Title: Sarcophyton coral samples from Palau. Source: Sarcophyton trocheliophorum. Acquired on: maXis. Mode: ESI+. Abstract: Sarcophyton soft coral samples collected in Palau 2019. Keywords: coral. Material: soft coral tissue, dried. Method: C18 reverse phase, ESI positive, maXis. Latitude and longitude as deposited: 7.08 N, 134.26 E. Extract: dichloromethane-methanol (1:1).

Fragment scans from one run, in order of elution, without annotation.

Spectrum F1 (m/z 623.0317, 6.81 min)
DOMINANT: 323.188 / 540.004 / 623.031
INTERMEDIATE: 324.192 / 393.964 / 455.983 / 475.990 / 477.984 / 558.015
MINOR: 325.199 / 331.944 / 413.971 / 415.968 / 541.006

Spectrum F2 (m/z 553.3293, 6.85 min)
DOMINANT: 119.060 / 121.076 / 133.077 / 143.062 / 145.078 / 157.080 / 169.081 / 171.096 / 183.096 / 195.098 / 196.106 / 197.114 / 209.114 / 211.131 / 223.131 / 235.133 / 237.148 / 553.329

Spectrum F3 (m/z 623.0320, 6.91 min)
DOMINANT: 477.984 / 540.003 / 623.031
INTERMEDIATE: 323.189 / 331.943 / 351.950 / 393.964 / 413.971 / 415.966 / 455.983 / 475.988 / 541.004 / 558.015
MINOR: 289.932 / 353.946 / 395.959 / 457.980 / 478.981

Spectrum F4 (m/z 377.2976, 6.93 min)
DOMINANT: 179.123 / 377.297
INTERMEDIATE: 123.056 / 180.127
MINOR: 109.039 / 193.140

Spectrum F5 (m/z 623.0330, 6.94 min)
DOMINANT: 477.985 / 540.003 / 623.032
INTERMEDIATE: 331.945 / 351.952 / 393.964 / 413.969 / 415.968 / 455.986 / 475.989 / 541.006 / 558.016
MINOR: 289.932

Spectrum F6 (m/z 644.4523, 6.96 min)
DOMINANT: 104.080 / 644.452
INTERMEDIATE: 132.078 / 264.255 / 502.495 / 520.505
MINOR: 105.084 / 262.239 / 265.260 / 280.253 / 341.199 / 500.477 / 503.499 / 518.490 / 521.508 / 641.421 / 641.552 / 642.418

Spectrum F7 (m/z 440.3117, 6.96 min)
DOMINANT: 440.311
INTERMEDIATE: 152.047 / 211.077 / 376.311 / 377.315 / 405.253
MINOR: 85.000 / 194.095 / 212.079 / 319.180 / 351.205 / 360.314 / 361.318 / 406.258 / 421.265 / 425.289 / 437.284 / 438.285

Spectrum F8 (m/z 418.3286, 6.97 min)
DOMINANT: 336.317 / 354.328
INTERMEDIATE: 108.021 / 337.320 / 355.328 / 399.277
MINOR: 331.203

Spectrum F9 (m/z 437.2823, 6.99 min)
DOMINANT: 211.077 / 405.253 / 437.283
INTERMEDIATE: 107.059 / 109.076 / 113.070 / 124.996 / 144.057 / 193.063 / 212.080 / 319.179 / 351.205 / 406.259 / 421.263 / 435.224
MINOR: 124.911 / 152.045 / 275.187

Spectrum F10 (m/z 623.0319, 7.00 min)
DOMINANT: 477.985 / 540.004 / 623.032
INTERMEDIATE: 331.944 / 393.964 / 413.971 / 415.965 / 455.984 / 475.989 / 541.006 / 558.016
MINOR: 289.930 / 291.927 / 351.953 / 457.980 / 478.983

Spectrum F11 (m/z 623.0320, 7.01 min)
DOMINANT: 477.985 / 540.004 / 558.015 / 623.032
INTERMEDIATE: 289.932 / 331.944 / 351.952 / 393.964 / 413.972 / 415.965 / 455.982 / 475.989 / 541.006
MINOR: 287.936 / 373.955 / 395.960 / 457.978 / 478.977

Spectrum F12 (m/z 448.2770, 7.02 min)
DOMINANT: 156.057 / 202.066 / 287.186 / 448.277
INTERMEDIATE: 134.073 / 288.186
MINOR: 104.079 / 105.045 / 121.077 / 147.096 / 157.059 / 184.055 / 203.066 / 367.304 / 387.178 / 405.191 / 431.275 / 432.316

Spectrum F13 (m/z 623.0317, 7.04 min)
DOMINANT: 477.987 / 540.003 / 623.032
INTERMEDIATE: 289.931 / 331.944 / 393.964 / 413.969 / 415.966 / 455.981 / 475.990 / 541.007 / 558.016
MINOR: 351.951 / 353.946 / 457.979

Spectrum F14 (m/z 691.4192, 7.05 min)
DOMINANT: 317.163 / 327.182 / 339.183 / 341.199 / 343.175 / 355.180 / 357.195 / 359.211 / 371.174 / 373.190 / 389.185 / 689.405 / 691.420
INTERMEDIATE: 342.204 / 343.215 / 356.187 / 360.213 / 375.204

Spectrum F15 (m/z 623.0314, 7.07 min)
DOMINANT: 477.986 / 540.003 / 623.032
INTERMEDIATE: 289.931 / 331.944 / 351.953 / 393.964 / 413.972 / 415.965 / 455.983 / 475.988 / 541.007 / 558.016
MINOR: 457.978

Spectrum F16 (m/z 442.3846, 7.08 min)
DOMINANT: 84.999 / 442.385
INTERMEDIATE: 144.080 / 383.308
MINOR: 86.003 / 95.058 / 109.073 / 133.078 / 159.096 / 184.055 / 281.276 / 350.030 / 384.310 / 439.298 / 440.284

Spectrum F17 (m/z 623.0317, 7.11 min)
DOMINANT: 477.985 / 540.003 / 558.014 / 623.032
INTERMEDIATE: 331.944 / 351.950 / 393.964 / 413.971 / 415.966 / 455.981 / 475.989 / 541.009
MINOR: 289.929 / 457.978

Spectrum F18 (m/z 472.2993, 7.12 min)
DOMINANT: 412.276 / 472.299
INTERMEDIATE: 413.279
MINOR: 315.219 / 375.243 / 414.281

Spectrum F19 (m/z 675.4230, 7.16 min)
DOMINANT: 339.183 / 341.199 / 355.180 / 357.194 / 371.175 / 373.192 / 673.410 / 675.425
INTERMEDIATE: 327.183 / 340.191 / 342.203 / 343.178 / 343.214 / 356.184 / 358.198 / 359.209 / 375.200 / 672.399

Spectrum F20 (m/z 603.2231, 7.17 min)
DOMINANT: 498.201 / 499.208 / 527.205 / 528.209 / 603.222
INTERMEDIATE: 483.211 / 497.193 / 500.212 / 501.219 / 520.205 / 525.191 / 526.199 / 529.199 / 543.199 / 544.208
MINOR: 482.208 / 488.216 / 516.212

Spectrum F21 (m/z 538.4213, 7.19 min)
DOMINANT: 104.080 / 184.054 / 538.421
INTERMEDIATE: 86.067 / 105.083 / 124.975
MINOR: 185.060

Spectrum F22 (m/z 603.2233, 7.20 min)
DOMINANT: 498.201 / 499.208 / 500.215 / 527.204 / 528.209 / 603.223
INTERMEDIATE: 482.207 / 483.214 / 501.221 / 520.207 / 525.189 / 526.195 / 529.211 / 543.201 / 544.208 / 545.213
MINOR: 516.213 / 530.188

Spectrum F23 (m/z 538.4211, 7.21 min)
DOMINANT: 104.080 / 184.055 / 538.421
INTERMEDIATE: 86.068 / 105.083 / 124.975 / 185.059
MINOR: 166.044

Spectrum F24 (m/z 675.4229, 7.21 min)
DOMINANT: 341.198 / 355.180 / 357.196 / 359.210 / 673.411 / 675.424
INTERMEDIATE: 327.182 / 339.183 / 342.205 / 343.182 / 343.214 / 356.183 / 358.199 / 360.215 / 371.174 / 373.191 / 375.205 / 672.400

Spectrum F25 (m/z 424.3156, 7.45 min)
DOMINANT: 424.316
INTERMEDIATE: 136.050 / 150.067 / 360.315
MINOR: 109.023 / 137.054 / 178.101 / 206.133 / 220.150 / 221.154 / 234.167 / 248.185 / 290.234 / 346.297 / 361.318 / 362.324 / 409.291 / 410.297

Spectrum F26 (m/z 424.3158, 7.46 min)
DOMINANT: 424.316
INTERMEDIATE: 136.050 / 360.315
MINOR: 109.023 / 122.034 / 137.055 / 150.067 / 178.100 / 206.136 / 220.151 / 248.186 / 276.215 / 290.233 / 346.301 / 361.319 / 409.293 / 410.297 / 422.300

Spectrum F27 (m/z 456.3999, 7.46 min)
DOMINANT: 84.999 / 456.400
INTERMEDIATE: 144.079 / 397.323
MINOR: 86.002 / 109.074 / 295.288 / 398.325

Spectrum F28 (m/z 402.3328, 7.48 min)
DOMINANT: 338.332 / 339.335
INTERMEDIATE: 108.021
MINOR: 340.338

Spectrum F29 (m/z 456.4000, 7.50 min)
DOMINANT: 84.999 / 456.400
INTERMEDIATE: 144.079 / 397.325
MINOR: 86.003 / 295.287 / 398.328

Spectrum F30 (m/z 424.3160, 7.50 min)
DOMINANT: 424.317
INTERMEDIATE: 150.066 / 360.316 / 361.316 / 367.174
MINOR: 93.040 / 107.057 / 136.046 / 147.094 / 161.109 / 178.101 / 199.134 / 206.132 / 220.150 / 325.196 / 361.200 / 409.291 / 421.259

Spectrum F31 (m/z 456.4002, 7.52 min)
DOMINANT: 84.999 / 456.400
INTERMEDIATE: 144.080 / 397.324
MINOR: 145.081 / 184.057 / 295.290 / 398.329

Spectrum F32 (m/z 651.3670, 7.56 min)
DOMINANT: 337.168
INTERMEDIATE: 315.183 / 338.172 / 339.181 / 355.180 / 523.528
MINOR: 121.076 / 356.183 / 649.427 / 651.370

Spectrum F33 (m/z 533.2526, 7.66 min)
DOMINANT: 515.242 / 516.244 / 533.252
INTERMEDIATE: 500.217 / 505.257 / 517.248
MINOR: 501.221 / 506.260 / 518.230

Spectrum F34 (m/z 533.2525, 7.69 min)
DOMINANT: 515.241 / 516.245 / 533.252
INTERMEDIATE: 500.218 / 505.258 / 517.248
MINOR: 471.252 / 487.242 / 501.227 / 506.258 / 518.227

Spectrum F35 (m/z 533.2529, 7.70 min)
DOMINANT: 515.242 / 516.245 / 533.252
INTERMEDIATE: 500.218 / 505.257 / 517.247
MINOR: 471.251 / 487.245 / 501.223 / 506.257 / 518.231

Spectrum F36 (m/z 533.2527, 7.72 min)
DOMINANT: 515.242 / 516.245 / 533.252
INTERMEDIATE: 500.218 / 501.223 / 505.257 / 517.248
MINOR: 471.253 / 487.245 / 506.259 / 518.227

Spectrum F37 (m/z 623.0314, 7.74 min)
DOMINANT: 477.986 / 540.004 / 623.031
INTERMEDIATE: 331.945 / 351.952 / 393.964 / 413.971 / 415.966 / 455.982 / 475.990 / 541.009 / 558.015
MINOR: 289.932 / 373.957 / 457.978

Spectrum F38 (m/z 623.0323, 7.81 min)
DOMINANT: 477.985 / 540.003 / 558.015 / 623.031
INTERMEDIATE: 289.930 / 331.945 / 333.156 / 351.951 / 393.964 / 413.971 / 415.966 / 455.981 / 457.979 / 475.989 / 541.007
MINOR: 329.947 / 373.955 / 478.987

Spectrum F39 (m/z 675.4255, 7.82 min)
DOMINANT: 341.199 / 675.425
INTERMEDIATE: 317.162 / 325.168 / 327.181 / 339.183 / 342.203 / 343.180 / 343.214 / 355.178 / 356.185 / 357.195 / 359.212 / 371.176 / 373.189 / 387.170 / 672.402 / 673.420

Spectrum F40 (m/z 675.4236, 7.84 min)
DOMINANT: 341.199 / 342.202
INTERMEDIATE: 339.183 / 343.213 / 355.178 / 356.184 / 357.195 / 359.211 / 371.173 / 373.189 / 673.412 / 675.422
MINOR: 317.160 / 325.203 / 327.184 / 340.189 / 672.405

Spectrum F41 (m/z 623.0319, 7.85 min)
DOMINANT: 477.985 / 540.003 / 623.031
INTERMEDIATE: 331.943 / 351.949 / 393.963 / 413.970 / 415.966 / 455.982 / 475.990 / 541.005 / 558.015 / 621.390
MINOR: 289.932 / 457.976

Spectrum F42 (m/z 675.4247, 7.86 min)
DOMINANT: 341.199
INTERMEDIATE: 317.162 / 339.182 / 342.201 / 343.213 / 355.181 / 356.185 / 357.193 / 359.210 / 371.176 / 373.189 / 673.414 / 675.425
MINOR: 327.183 / 340.188 / 344.219 / 358.200 / 672.397

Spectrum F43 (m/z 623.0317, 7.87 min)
DOMINANT: 477.985 / 540.004 / 623.032
INTERMEDIATE: 289.932 / 331.943 / 351.952 / 393.962 / 413.971 / 415.967 / 455.982 / 457.979 / 475.990 / 541.006 / 558.016 / 621.392
MINOR: 478.987

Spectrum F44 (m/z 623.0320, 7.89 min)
DOMINANT: 477.985 / 540.004 / 558.015 / 623.032
INTERMEDIATE: 331.944 / 351.951 / 393.962 / 413.971 / 415.965 / 455.982 / 475.989 / 541.007 / 621.392
MINOR: 289.931 / 457.979

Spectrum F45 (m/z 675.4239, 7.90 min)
DOMINANT: 339.184 / 341.198 / 343.213 / 357.195 / 371.175 / 673.414 / 675.426
INTERMEDIATE: 317.162 / 325.204 / 327.182 / 327.218 / 340.187 / 342.203 / 355.179 / 359.211 / 372.177 / 373.190 / 587.333

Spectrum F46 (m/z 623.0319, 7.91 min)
DOMINANT: 477.985 / 540.004 / 558.016 / 623.032
INTERMEDIATE: 289.931 / 331.944 / 351.951 / 393.964 / 413.971 / 415.965 / 455.983 / 475.989 / 541.006
MINOR: 269.926 / 287.935 / 291.926 / 373.955 / 457.979

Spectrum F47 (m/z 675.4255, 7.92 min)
DOMINANT: 339.183 / 341.199 / 343.215 / 357.193 / 371.175 / 673.410 / 675.426
INTERMEDIATE: 317.162 / 325.202 / 327.183 / 340.187 / 342.203 / 344.219 / 355.179 / 356.185 / 359.210 / 372.178 / 373.191

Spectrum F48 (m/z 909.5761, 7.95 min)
DOMINANT: 905.529 / 906.534 / 907.535 / 909.575
INTERMEDIATE: 184.058 / 459.304 / 501.245 / 653.314 / 655.330 / 849.545 / 851.557
MINOR: 104.079 / 207.979 / 285.208 / 460.307 / 654.315 / 656.336 / 743.475

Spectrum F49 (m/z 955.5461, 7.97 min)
DOMINANT: 955.545
INTERMEDIATE: 679.331
MINOR: 333.234 / 517.274 / 653.313 / 680.336 / 681.340 / 793.491 / 794.493

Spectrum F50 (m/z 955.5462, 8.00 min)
DOMINANT: 955.546
INTERMEDIATE: 653.316
MINOR: 491.261 / 654.320 / 679.327 / 705.348 / 706.352 / 793.490 / 794.493

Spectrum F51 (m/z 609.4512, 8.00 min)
DOMINANT: 135.094 / 159.095 / 267.199 / 285.209 / 307.216 / 609.450
INTERMEDIATE: 119.061 / 131.062 / 133.078 / 145.079 / 147.095 / 161.112 / 175.128 / 187.130 / 201.145 / 215.162 / 308.217 / 359.250

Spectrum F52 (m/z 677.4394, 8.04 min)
DOMINANT: 339.183 / 341.200 / 343.214 / 359.212 / 675.425 / 677.441
INTERMEDIATE: 317.163 / 327.183 / 327.219 / 340.189 / 342.205 / 344.218 / 355.178 / 357.196 / 371.176 / 373.193 / 507.274 / 674.443

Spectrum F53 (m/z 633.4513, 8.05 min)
DOMINANT: 119.060 / 131.062 / 133.077 / 145.078 / 147.094 / 159.095 / 161.112 / 171.097 / 173.112 / 175.128 / 201.146 / 267.198 / 285.209 / 331.216 / 359.249 / 630.450 / 631.449 / 633.451

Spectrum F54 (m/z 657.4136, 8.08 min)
DOMINANT: 339.182 / 340.191 / 341.199 / 355.180 / 655.400 / 657.414
INTERMEDIATE: 145.040 / 325.169 / 325.203 / 327.182 / 327.221 / 342.204 / 343.214 / 356.183 / 357.195 / 371.175 / 373.192 / 654.568

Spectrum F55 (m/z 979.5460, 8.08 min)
DOMINANT: 979.547
INTERMEDIATE: 677.318 / 705.346 / 977.621
MINOR: 107.058 / 121.077 / 184.058 / 341.193 / 343.219 / 355.177 / 645.414 / 659.416 / 660.432 / 678.321 / 679.339 / 706.348 / 817.497 / 976.632

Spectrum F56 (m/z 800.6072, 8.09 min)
DOMINANT: 184.054 / 800.607
INTERMEDIATE: 104.080 / 132.078 / 185.057 / 798.637
MINOR: 797.627

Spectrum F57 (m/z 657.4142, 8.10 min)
DOMINANT: 339.184 / 341.199 / 355.179 / 657.414
INTERMEDIATE: 325.165 / 325.202 / 340.188 / 342.203 / 343.214 / 356.182 / 357.194 / 371.174 / 373.192 / 516.515 / 654.569 / 655.398 / 655.571
MINOR: 327.182

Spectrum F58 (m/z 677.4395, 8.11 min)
DOMINANT: 311.188 / 317.161 / 339.184 / 340.185 / 341.199 / 342.205 / 343.216 / 344.218 / 355.177 / 357.192 / 359.210 / 371.174 / 373.191 / 675.427 / 677.439
INTERMEDIATE: 360.218 / 389.185 / 674.408

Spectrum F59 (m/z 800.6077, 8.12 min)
DOMINANT: 184.054 / 800.607
INTERMEDIATE: 104.080 / 132.078 / 185.058
MINOR: 797.629 / 798.636

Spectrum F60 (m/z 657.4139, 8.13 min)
DOMINANT: 339.182 / 340.190 / 341.199 / 342.201 / 355.179 / 357.194 / 654.568 / 655.403 / 657.415
INTERMEDIATE: 323.190 / 325.167 / 325.203 / 343.214 / 356.183 / 371.175 / 373.190 / 534.521 / 655.567

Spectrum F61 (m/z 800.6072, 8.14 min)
DOMINANT: 184.054 / 800.607
INTERMEDIATE: 104.080 / 132.078 / 185.058 / 798.639
MINOR: 178.089 / 797.629

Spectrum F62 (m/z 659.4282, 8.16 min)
DOMINANT: 339.183 / 340.189 / 341.198 / 343.214 / 355.180 / 357.196 / 657.415 / 659.427
INTERMEDIATE: 325.166 / 325.205 / 327.220 / 342.204 / 356.186 / 359.211 / 371.175 / 373.190 / 534.522 / 656.404

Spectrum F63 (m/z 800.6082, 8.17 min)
DOMINANT: 184.054 / 800.609
INTERMEDIATE: 104.080 / 132.078 / 185.058 / 333.233 / 798.642
MINOR: 121.075 / 161.112 / 334.236 / 359.249 / 797.628

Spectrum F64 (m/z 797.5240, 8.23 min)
DOMINANT: 184.054
INTERMEDIATE: 104.080 / 185.058 / 333.233
MINOR: 161.111 / 334.235

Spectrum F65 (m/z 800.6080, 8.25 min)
DOMINANT: 184.054 / 800.607
INTERMEDIATE: 104.080 / 132.078 / 185.057 / 797.629
MINOR: 333.233 / 798.638

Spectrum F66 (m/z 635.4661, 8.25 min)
DOMINANT: 119.060 / 121.076 / 133.077 / 135.094 / 145.078 / 147.094 / 149.109 / 159.096 / 161.110 / 173.113 / 185.114 / 187.129 / 199.130 / 323.189 / 333.234 / 632.446 / 633.441 / 635.471

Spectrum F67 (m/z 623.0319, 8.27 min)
DOMINANT: 477.985 / 540.004 / 623.032
INTERMEDIATE: 309.207 / 310.212 / 331.943 / 337.168 / 393.963 / 413.971 / 415.965 / 455.982 / 475.989 / 541.010 / 558.014
MINOR: 291.928 / 351.951 / 395.959 / 457.977

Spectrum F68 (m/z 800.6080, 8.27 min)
DOMINANT: 184.054 / 800.609
INTERMEDIATE: 104.080 / 132.078 / 185.057
MINOR: 307.216 / 333.232 / 797.631 / 798.636

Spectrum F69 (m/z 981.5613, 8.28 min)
DOMINANT: 981.562
MINOR: 184.054 / 653.317 / 654.318 / 659.422 / 679.329 / 680.333 / 731.364 / 732.372 / 733.381 / 819.509 / 820.510 / 977.638 / 978.602 / 978.663 / 979.635

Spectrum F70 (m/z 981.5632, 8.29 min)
DOMINANT: 981.561
MINOR: 95.057 / 341.201 / 347.081 / 357.197 / 381.180 / 569.305 / 653.316 / 654.317 / 679.329 / 680.341 / 705.363 / 731.363 / 732.367 / 819.505 / 820.513 / 977.654 / 979.648

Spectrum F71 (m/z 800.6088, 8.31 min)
DOMINANT: 184.054 / 800.607
INTERMEDIATE: 104.080 / 132.078 / 185.057
MINOR: 797.627 / 798.641

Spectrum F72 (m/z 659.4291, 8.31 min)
DOMINANT: 341.200 / 355.179 / 657.419 / 659.429
INTERMEDIATE: 325.205 / 327.184 / 327.219 / 339.183 / 342.206 / 343.217 / 356.182 / 357.195 / 359.211 / 371.178 / 371.211 / 373.192 / 573.351 / 656.425

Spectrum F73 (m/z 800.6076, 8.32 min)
DOMINANT: 184.054 / 800.607
INTERMEDIATE: 104.080 / 132.077 / 185.058
MINOR: 797.626 / 798.639

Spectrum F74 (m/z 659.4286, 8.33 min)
DOMINANT: 657.419 / 659.428
INTERMEDIATE: 325.203 / 327.182 / 327.218 / 339.184 / 341.199 / 342.206 / 343.214 / 355.177 / 356.184 / 357.195 / 359.209 / 371.176 / 371.211 / 373.191 / 656.423
MINOR: 340.190
